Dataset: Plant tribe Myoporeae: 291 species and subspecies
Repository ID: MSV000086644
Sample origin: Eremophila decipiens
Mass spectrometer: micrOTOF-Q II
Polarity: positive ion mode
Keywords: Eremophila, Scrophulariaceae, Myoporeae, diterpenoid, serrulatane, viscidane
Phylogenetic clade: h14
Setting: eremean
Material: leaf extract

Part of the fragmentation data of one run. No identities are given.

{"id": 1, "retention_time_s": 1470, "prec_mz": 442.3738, "peakList": [[67.0530, 8.7], [71.0847, 22.5], [81.0684, 9.6], [83.0840, 10.0], [85.1001, 14.6], [95.0848, 17.2], [97.0977, 9.3], [107.0849, 15.3], [109.1017, 47.2], [123.1158, 15.3], [133.1027, 75.6], [134.1019, 8.9], [137.1346, 10.5], [151.1133, 100.0], [152.1151, 12.8], [169.1213, 42.9], [187.1375, 29.3], [239.2389, 33.3]]}

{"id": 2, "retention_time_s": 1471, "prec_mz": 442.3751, "peakList": [[67.0546, 8.9], [71.0849, 8.6], [81.0741, 12.7], [83.0864, 9.9], [85.0658, 13.3], [85.1023, 22.2], [91.0528, 18.0], [95.0879, 20.2], [107.0891, 15.8], [109.1025, 35.5], [123.1179, 24.6], [133.1006, 93.9], [151.1124, 100.0], [152.1169, 13.9], [169.1211, 42.4], [187.1338, 52.9], [239.2358, 60.1], [240.2365, 18.5]]}

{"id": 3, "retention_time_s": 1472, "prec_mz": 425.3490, "peakList": [[67.0540, 12.9], [71.0487, 14.1], [71.0855, 28.6], [81.0712, 29.1], [83.0870, 15.0], [85.1008, 18.0], [95.0855, 28.1], [105.0692, 14.5], [107.0851, 21.5], [109.1015, 39.7], [123.1178, 16.0], [133.1015, 71.3], [134.0980, 13.8], [151.1099, 100.0], [152.1144, 14.5], [169.1258, 11.6], [187.1349, 11.5], [239.2323, 10.9]]}

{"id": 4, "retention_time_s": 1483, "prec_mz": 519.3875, "peakList": [[501.2051, 100.0]]}

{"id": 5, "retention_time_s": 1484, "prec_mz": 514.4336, "peakList": [[81.0691, 6.5], [85.0628, 22.8], [107.0821, 10.2], [109.1000, 15.7], [121.1120, 6.8], [133.1015, 35.7], [134.1018, 9.2], [151.1121, 71.4], [152.1112, 9.6], [165.1610, 5.7], [169.1233, 50.0], [170.1276, 8.7], [187.1330, 100.0], [188.1373, 15.7], [275.2692, 7.5], [293.2834, 34.3], [294.2841, 7.3], [479.4149, 10.1]]}

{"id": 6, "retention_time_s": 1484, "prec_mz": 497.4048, "peakList": [[85.0653, 15.3], [91.0512, 13.8], [97.1004, 15.8], [105.0733, 8.9], [107.0888, 18.8], [109.1017, 14.8], [121.0998, 9.1], [123.1187, 11.5], [125.1300, 9.9], [133.1023, 62.0], [135.1181, 14.2], [151.1122, 100.0], [152.1136, 10.1], [169.1235, 73.2], [170.1263, 11.8], [187.1323, 73.9], [275.2725, 14.0], [293.2835, 41.9]]}

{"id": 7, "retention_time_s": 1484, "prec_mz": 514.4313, "peakList": [[85.0644, 15.3], [107.0848, 11.7], [109.1024, 16.4], [121.1019, 6.4], [133.1021, 43.2], [151.1126, 58.6], [152.1132, 8.7], [169.1234, 38.3], [170.1279, 11.2], [187.1326, 100.0], [188.1382, 10.5], [189.1441, 6.8], [237.0739, 6.7], [275.2830, 9.1], [293.2839, 32.3], [294.2836, 12.4], [311.2900, 9.8], [479.4112, 11.1]]}

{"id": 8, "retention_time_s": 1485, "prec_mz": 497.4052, "peakList": [[67.0547, 19.6], [81.0700, 11.4], [83.0819, 12.8], [85.0655, 20.4], [93.0696, 11.4], [97.1014, 10.7], [105.0702, 8.5], [107.0856, 17.4], [109.1053, 21.5], [123.1137, 11.1], [133.1010, 100.0], [134.0991, 10.3], [151.1111, 88.8], [169.1219, 67.0], [170.1232, 10.4], [187.1335, 62.9], [276.2824, 8.8], [293.2823, 29.1]]}

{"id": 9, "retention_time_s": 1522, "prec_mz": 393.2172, "peakList": [[191.0807, 4.1], [203.0719, 5.2], [205.0830, 5.6], [221.0803, 8.6], [259.1310, 4.9], [293.2010, 4.4], [302.1897, 4.1], [315.2016, 12.3], [316.1992, 5.2], [357.2026, 4.3], [376.2594, 100.0], [377.2568, 26.4]]}

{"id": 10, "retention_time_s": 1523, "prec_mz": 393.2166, "peakList": [[203.0704, 5.9], [219.1145, 4.8], [221.0759, 15.9], [245.0757, 8.4], [245.1133, 8.7], [259.1475, 5.1], [260.1236, 4.2], [263.0822, 6.7], [264.0940, 5.6], [315.1942, 10.6], [316.1995, 4.4], [357.1948, 6.7], [376.2596, 100.0], [377.2646, 28.5]]}

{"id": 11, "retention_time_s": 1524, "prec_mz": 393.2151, "peakList": [[189.0551, 5.3], [203.0698, 10.1], [205.0840, 7.2], [221.0877, 12.0], [231.0936, 6.1], [245.0793, 5.6], [245.1192, 7.4], [259.1319, 6.0], [260.1308, 4.7], [263.0929, 7.2], [293.1761, 4.6], [315.1874, 21.6], [316.1868, 6.7], [357.2012, 5.1], [358.2095, 5.2], [376.2564, 100.0], [377.2650, 32.0]]}

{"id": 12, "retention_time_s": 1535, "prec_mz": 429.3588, "peakList": [[85.1024, 5.4], [95.0848, 5.2], [107.0996, 4.6], [137.0989, 5.5], [137.1249, 4.4], [149.0960, 5.4], [163.1106, 8.6], [165.0922, 100.0], [166.0934, 9.7], [177.0906, 5.7], [179.1075, 6.0], [191.1064, 9.8], [205.1260, 12.9], [206.1447, 5.0], [219.1432, 6.2], [233.1539, 5.6], [289.2319, 5.3], [373.3033, 6.0]]}

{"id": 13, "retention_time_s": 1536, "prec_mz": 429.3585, "peakList": [[71.0884, 9.7], [85.1010, 8.8], [95.0859, 4.9], [123.1214, 4.0], [137.0913, 4.9], [139.0706, 3.5], [149.1020, 3.7], [163.1130, 15.6], [165.0918, 100.0], [165.1541, 4.3], [166.0950, 12.3], [177.0921, 4.7], [191.1057, 15.1], [205.1181, 11.9], [219.1376, 8.2], [233.1561, 4.4], [247.1714, 4.9], [331.2717, 4.7]]}

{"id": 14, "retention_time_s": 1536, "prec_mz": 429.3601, "peakList": [[69.0792, 4.1], [71.0852, 7.0], [81.0710, 4.1], [83.0848, 6.4], [85.1056, 4.0], [111.1135, 4.2], [115.1233, 3.6], [149.0977, 5.7], [163.1136, 15.2], [165.0912, 100.0], [166.0912, 9.5], [175.1087, 4.9], [177.0892, 13.6], [191.1095, 12.3], [205.1218, 7.3], [219.1365, 5.7], [233.1644, 5.0], [331.2552, 4.0]]}

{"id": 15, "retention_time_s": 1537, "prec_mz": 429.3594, "peakList": [[71.0866, 5.5], [83.0846, 3.6], [85.1020, 8.5], [95.0821, 5.7], [109.1038, 4.8], [125.1300, 3.6], [149.0992, 5.6], [163.1140, 7.8], [165.0912, 100.0], [166.0953, 10.3], [173.1479, 3.2], [175.1068, 4.2], [177.0913, 11.3], [191.1095, 11.4], [205.1228, 5.7], [219.1369, 4.4], [261.1860, 4.4], [331.2502, 3.9]]}

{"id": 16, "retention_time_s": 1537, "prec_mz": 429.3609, "peakList": [[71.0851, 9.4], [83.0880, 9.2], [85.1012, 6.9], [95.0807, 4.8], [109.0968, 4.8], [149.0927, 12.2], [163.1142, 15.8], [164.1143, 5.2], [165.0918, 100.0], [166.0961, 12.4], [175.1103, 4.8], [177.0935, 11.0], [191.1095, 13.8], [201.1282, 4.9], [203.1458, 5.0], [205.1241, 10.9], [219.1355, 11.9], [219.1790, 6.1]]}

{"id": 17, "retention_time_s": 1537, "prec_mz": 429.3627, "peakList": [[71.0846, 18.7], [83.0872, 8.2], [95.0841, 8.2], [119.0862, 5.4], [150.0940, 6.1], [163.1124, 13.4], [165.0910, 100.0], [166.0943, 16.9], [175.1112, 5.3], [177.0938, 13.4], [191.1062, 12.7], [193.1158, 7.8], [201.1342, 5.9], [205.1223, 18.3], [219.1357, 7.0], [219.1709, 13.0], [247.1610, 5.1], [287.3134, 5.7]]}

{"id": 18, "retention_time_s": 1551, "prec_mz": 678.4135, "peakList": [[81.0698, 14.9], [131.0483, 7.1], [137.1318, 42.5], [263.0878, 14.3], [315.1953, 13.3], [333.2014, 10.5], [333.2557, 12.5], [334.2083, 6.0], [357.2068, 35.4], [375.2307, 15.8], [465.2533, 11.7], [466.2777, 7.8], [507.2716, 100.0], [507.3495, 23.9], [508.2729, 44.9], [508.3517, 16.9], [525.2905, 21.7], [526.2876, 18.0]]}

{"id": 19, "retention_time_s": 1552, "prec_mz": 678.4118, "peakList": [[81.0721, 14.9], [105.0788, 5.7], [137.1323, 49.5], [263.1105, 5.4], [315.1960, 11.6], [333.2078, 8.3], [357.2054, 36.9], [358.2140, 10.7], [375.2206, 24.9], [465.2646, 10.4], [466.2278, 7.4], [507.2761, 100.0], [508.2688, 52.0], [509.2804, 8.6], [525.2859, 17.5], [525.3782, 6.1], [526.2908, 9.6], [527.2789, 6.1]]}

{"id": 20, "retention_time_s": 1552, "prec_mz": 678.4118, "peakList": [[81.0701, 17.6], [82.0808, 4.9], [137.1334, 28.2], [263.0944, 6.7], [315.1938, 9.7], [333.2083, 15.8], [333.2682, 5.4], [357.2066, 19.2], [358.2122, 5.3], [375.2117, 15.8], [376.2270, 6.9], [465.2560, 14.0], [466.2711, 5.3], [507.2740, 100.0], [508.2786, 30.8], [525.2842, 18.5], [526.2833, 7.0], [527.2946, 5.7]]}

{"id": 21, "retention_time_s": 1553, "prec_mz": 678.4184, "peakList": [[81.0697, 21.8], [82.0723, 7.4], [137.1332, 37.7], [138.1340, 11.1], [263.0935, 10.0], [315.2032, 12.2], [333.2152, 7.7], [357.2043, 27.5], [358.2049, 9.6], [375.2180, 16.9], [376.2238, 9.8], [465.2656, 15.4], [507.2713, 100.0], [508.2778, 34.9], [509.2744, 7.2], [525.2858, 38.3], [526.2858, 10.0], [526.3348, 8.4]]}

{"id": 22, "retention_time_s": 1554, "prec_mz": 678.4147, "peakList": [[81.0693, 10.3], [137.1322, 52.6], [263.0938, 5.6], [315.1871, 16.9], [333.2072, 14.3], [334.2310, 5.5], [357.2124, 28.8], [358.2085, 10.8], [375.2239, 11.8], [465.2729, 22.2], [466.2591, 7.0], [507.2735, 100.0], [507.5395, 5.6], [508.2742, 42.5], [509.3203, 6.3], [525.2830, 27.1], [526.2816, 12.9], [526.3534, 8.9]]}

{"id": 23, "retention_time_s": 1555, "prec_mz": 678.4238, "peakList": [[81.0691, 27.3], [137.1331, 41.2], [263.0884, 5.7], [315.1904, 9.6], [316.1914, 5.1], [333.2025, 13.0], [352.7746, 5.5], [357.2030, 29.5], [375.2178, 25.3], [465.2621, 21.5], [466.2409, 4.8], [507.2726, 100.0], [508.2887, 27.1], [509.2818, 9.7], [509.3571, 6.2], [525.2870, 20.6], [526.3306, 11.5], [641.3633, 4.9]]}

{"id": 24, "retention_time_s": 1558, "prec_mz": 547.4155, "peakList": [[547.4333, 100.0]]}

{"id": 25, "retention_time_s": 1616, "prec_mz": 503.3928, "peakList": [[503.4053, 100.0]]}

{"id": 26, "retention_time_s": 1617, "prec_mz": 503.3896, "peakList": [[376.2587, 100.0]]}

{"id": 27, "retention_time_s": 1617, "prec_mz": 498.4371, "peakList": [[71.0848, 7.9], [81.0699, 12.5], [83.0853, 8.6], [85.0640, 11.0], [91.0555, 8.0], [95.0876, 12.4], [107.0843, 11.8], [109.1007, 23.0], [111.1158, 9.8], [113.1288, 7.8], [123.1152, 12.6], [133.1015, 66.7], [151.1122, 100.0], [152.1153, 14.7], [169.1226, 43.0], [187.1344, 38.1], [295.2984, 22.0], [481.4249, 7.7]]}

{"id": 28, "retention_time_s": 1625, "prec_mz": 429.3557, "peakList": [[85.1000, 9.7], [163.1085, 9.2], [164.0838, 6.1], [165.0914, 100.0], [166.0941, 17.4], [175.1085, 7.5], [175.1554, 6.1], [177.0928, 17.2], [191.1113, 14.7], [201.1329, 8.5], [205.1256, 13.8], [219.1455, 5.4], [219.2126, 6.3], [233.1582, 8.0], [304.2701, 6.6], [373.4203, 5.8]]}

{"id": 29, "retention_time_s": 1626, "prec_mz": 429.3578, "peakList": [[85.1006, 9.3], [95.0896, 7.1], [123.1146, 7.2], [137.0982, 11.7], [149.0946, 14.6], [163.1091, 12.7], [165.0902, 100.0], [166.0962, 14.3], [173.0989, 8.4], [177.0878, 13.5], [191.1044, 10.1], [201.1274, 5.9], [205.1294, 14.8], [215.2372, 5.9], [219.1360, 17.6], [233.1524, 10.0], [247.1619, 7.9], [296.1855, 6.1]]}

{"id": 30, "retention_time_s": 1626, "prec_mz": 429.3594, "peakList": [[71.1020, 4.7], [85.1013, 6.8], [97.1022, 5.8], [109.1008, 6.1], [149.0954, 15.0], [163.1122, 16.6], [164.1165, 6.9], [165.0904, 100.0], [166.1003, 11.3], [177.0883, 6.9], [191.1077, 6.9], [205.1241, 11.6], [206.1227, 6.3], [217.1852, 4.7], [219.1383, 7.5], [233.1535, 7.7], [247.1699, 4.7], [341.2945, 5.0]]}

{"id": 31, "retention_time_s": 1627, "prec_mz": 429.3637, "peakList": [[71.0852, 10.0], [95.0823, 7.6], [109.1007, 7.3], [139.0772, 6.7], [149.0998, 6.9], [163.1131, 19.6], [165.0935, 100.0], [166.0923, 20.7], [175.1129, 9.0], [177.0902, 9.6], [191.1039, 13.5], [197.1648, 5.9], [201.1362, 7.9], [205.1245, 14.4], [219.1437, 8.5], [233.1581, 6.6], [275.1967, 6.6], [303.2352, 7.9]]}

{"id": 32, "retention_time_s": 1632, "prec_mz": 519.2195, "peakList": [[499.2005, 20.5], [500.2055, 17.0], [501.2286, 100.0], [502.2312, 36.2], [503.2177, 6.0], [503.3499, 4.3], [504.4504, 3.6]]}

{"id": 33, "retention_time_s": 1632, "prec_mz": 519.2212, "peakList": [[283.1602, 4.5], [499.2100, 15.3], [500.2204, 10.7], [501.2267, 100.0], [501.3904, 5.7], [502.2358, 24.0], [503.2433, 4.9]]}

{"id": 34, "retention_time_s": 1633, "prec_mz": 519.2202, "peakList": [[241.0571, 4.8], [283.1986, 3.9], [303.1897, 3.7], [499.2024, 6.7], [500.2170, 15.7], [500.2862, 5.6], [501.2249, 100.0], [502.2208, 39.3], [503.2271, 6.2]]}

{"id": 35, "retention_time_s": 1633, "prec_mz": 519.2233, "peakList": [[241.0428, 5.0], [283.1831, 4.4], [499.2117, 12.2], [500.2172, 7.6], [501.2216, 100.0], [501.4604, 6.1], [502.2292, 33.3], [503.2450, 6.9]]}

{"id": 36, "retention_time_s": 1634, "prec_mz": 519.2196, "peakList": [[318.1722, 5.6], [499.2019, 21.1], [500.2122, 6.0], [501.2256, 100.0], [502.2239, 32.4], [502.3587, 4.4], [502.5168, 4.4]]}
